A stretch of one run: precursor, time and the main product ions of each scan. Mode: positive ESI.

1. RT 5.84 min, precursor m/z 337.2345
127.0335|11
337.2344|100

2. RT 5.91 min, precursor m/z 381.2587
171.0614|40
172.0661|4
173.0772|12
381.2597|100

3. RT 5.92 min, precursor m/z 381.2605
121.0589|1
171.0612|60
172.0620|2
173.0772|13
174.0787|1
381.2603|100

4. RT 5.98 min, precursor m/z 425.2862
127.0353|1
129.0508|1
171.0613|4
173.0764|3
185.1551|1
215.0873|61
216.0899|6
217.1023|10
218.1077|2
319.2246|1
321.2386|1
365.2714|1
423.2795|1
425.2859|100

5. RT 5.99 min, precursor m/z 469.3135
84.9595|1
171.0596|7
173.0751|6
185.1511|2
215.0886|2
259.1138|28
260.1175|4
261.1327|3
319.2179|2
321.2390|3
365.2650|2
467.2953|7
469.3121|100

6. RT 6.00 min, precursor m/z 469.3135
82.9442|1
129.0511|1
169.0261|1
171.0611|3
173.0769|4
185.1533|1
215.0879|9
216.0913|1
217.1026|3
259.1142|53
260.1199|6
261.1300|5
262.1259|1
319.2291|1
321.2349|1
363.2462|1
365.2671|1
467.2993|2
469.3129|100

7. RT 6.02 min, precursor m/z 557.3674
185.1497|5
215.0872|2
217.1008|3
259.1120|9
261.1286|3
347.1670|8
555.3466|21
557.3655|100

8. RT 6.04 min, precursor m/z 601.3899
259.1155|3
303.1450|5
311.1267|3
323.2555|3
391.1960|5
599.3690|13
601.3926|100

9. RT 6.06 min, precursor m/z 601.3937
303.1370|3
599.3760|75
601.3925|100

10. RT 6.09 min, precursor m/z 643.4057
321.2423|8
323.2541|19
324.2648|8
602.0251|9
643.4033|100

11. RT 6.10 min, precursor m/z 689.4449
323.2504|2
687.4277|32
689.4448|100

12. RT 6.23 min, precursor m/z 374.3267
255.2293|100
256.2349|15
270.4727|5
290.4748|5
374.3280|6

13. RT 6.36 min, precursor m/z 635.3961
635.3994|100

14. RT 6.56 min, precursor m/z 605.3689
87.0441|6
133.0870|11
161.1358|5
307.2639|12
602.3550|13
605.3657|100

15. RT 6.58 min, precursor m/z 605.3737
89.0583|11
133.0841|7
177.1160|6
307.2624|10
308.2655|10
602.3519|7
602.8641|7
605.3680|100

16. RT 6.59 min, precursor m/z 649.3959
95.0836|4
307.2600|18
646.3992|5
649.3923|100

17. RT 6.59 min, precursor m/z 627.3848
133.0840|10
177.1099|5
307.2632|20
308.2666|10
331.9478|4
395.9684|7
542.0154|14
543.0216|4
569.2744|7
623.0396|7
624.0320|100
624.3713|15
624.8798|11
625.0393|31
625.3735|5
627.3819|97

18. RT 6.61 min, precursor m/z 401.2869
109.0982|3
115.9587|7
296.2936|28
297.2948|7
401.2867|100

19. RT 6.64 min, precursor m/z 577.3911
89.0582|6
124.9986|21
169.0259|11
575.2979|3
575.3544|7
577.3926|100

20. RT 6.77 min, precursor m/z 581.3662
579.3502|5
581.3641|100

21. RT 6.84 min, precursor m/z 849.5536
307.2611|1
308.2634|1
849.5563|100

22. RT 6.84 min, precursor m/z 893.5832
761.4994|5
893.5863|100

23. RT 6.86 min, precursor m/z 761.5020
308.2657|1
758.4780|1
759.4797|1
761.5027|100

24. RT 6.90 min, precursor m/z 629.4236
133.0857|4
227.2008|7
626.3899|5
627.3947|5
629.4232|100

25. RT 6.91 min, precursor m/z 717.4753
714.4518|2
717.4768|100

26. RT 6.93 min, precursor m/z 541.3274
89.0594|2
132.9864|1
227.1980|25
228.2023|4
262.1197|1
307.2632|2
538.3245|2
538.8121|1
539.3157|2
541.3269|100

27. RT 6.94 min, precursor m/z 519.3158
89.0602|2
133.0829|1
196.0819|1
227.1990|34
228.2029|9
333.1846|1
516.3041|3
517.3073|1
519.3134|100

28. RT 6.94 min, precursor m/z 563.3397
227.1982|24
228.2025|4
307.2636|9
497.2969|6
505.2769|4
505.7864|4
563.3412|100

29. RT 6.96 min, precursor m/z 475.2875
89.0579|2
95.0835|1
109.1013|1
133.0863|1
152.0578|1
174.0721|1
183.1741|1
196.0816|2
218.0996|1
227.1991|39
228.2012|5
233.0684|1
262.1195|1
277.0989|1
296.1714|1
318.1871|1
333.1908|1
372.1865|1
381.2022|1
472.2758|4
472.7779|3
473.2880|1
475.2873|100

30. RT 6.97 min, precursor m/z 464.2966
89.0593|6
133.0816|4
145.0165|4
227.1996|100
228.2036|13
233.0703|6
277.0991|4
321.1209|4
334.1295|7
431.2601|7
432.7668|4
439.7376|3

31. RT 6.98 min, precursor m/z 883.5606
227.1984|2
228.2033|1
751.4834|2
752.4920|1
883.5616|100

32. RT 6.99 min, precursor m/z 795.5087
227.1992|1
228.2026|1
795.5089|100

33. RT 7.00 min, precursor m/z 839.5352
227.1961|1
228.2014|2
541.2501|2
542.2582|1
663.4285|7
664.4303|3
707.3539|1
707.4536|18
708.4650|5
709.4713|1
721.3981|1
723.4313|1
724.4228|1
736.3619|1
737.3651|1
751.4888|2
752.4814|1
753.4912|1
791.4014|1
837.4140|1
839.5350|100

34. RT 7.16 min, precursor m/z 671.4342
80.9493|5
668.4023|5
668.9152|5
671.4363|100

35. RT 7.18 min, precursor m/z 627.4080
227.1996|4
477.9883|3
542.0065|5
624.0347|68
625.0336|11
627.4086|100

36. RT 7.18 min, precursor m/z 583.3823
558.0158|7
583.3799|100

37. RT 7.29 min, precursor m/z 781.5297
781.5291|100

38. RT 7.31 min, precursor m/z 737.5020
80.9471|4
737.5019|100

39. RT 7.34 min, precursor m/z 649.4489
227.1952|2
649.4490|100

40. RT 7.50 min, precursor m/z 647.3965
307.2676|5
645.4233|7
647.4028|100

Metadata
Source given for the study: Marine Sediment
Acquired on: impact
Study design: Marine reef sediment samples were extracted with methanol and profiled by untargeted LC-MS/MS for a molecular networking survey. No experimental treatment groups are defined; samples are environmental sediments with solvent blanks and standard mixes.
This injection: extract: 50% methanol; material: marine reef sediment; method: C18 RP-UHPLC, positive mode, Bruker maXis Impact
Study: SEED Sediment Samples Dec 2018
Keywords: Marine Sediment, Reef, Soil
Repository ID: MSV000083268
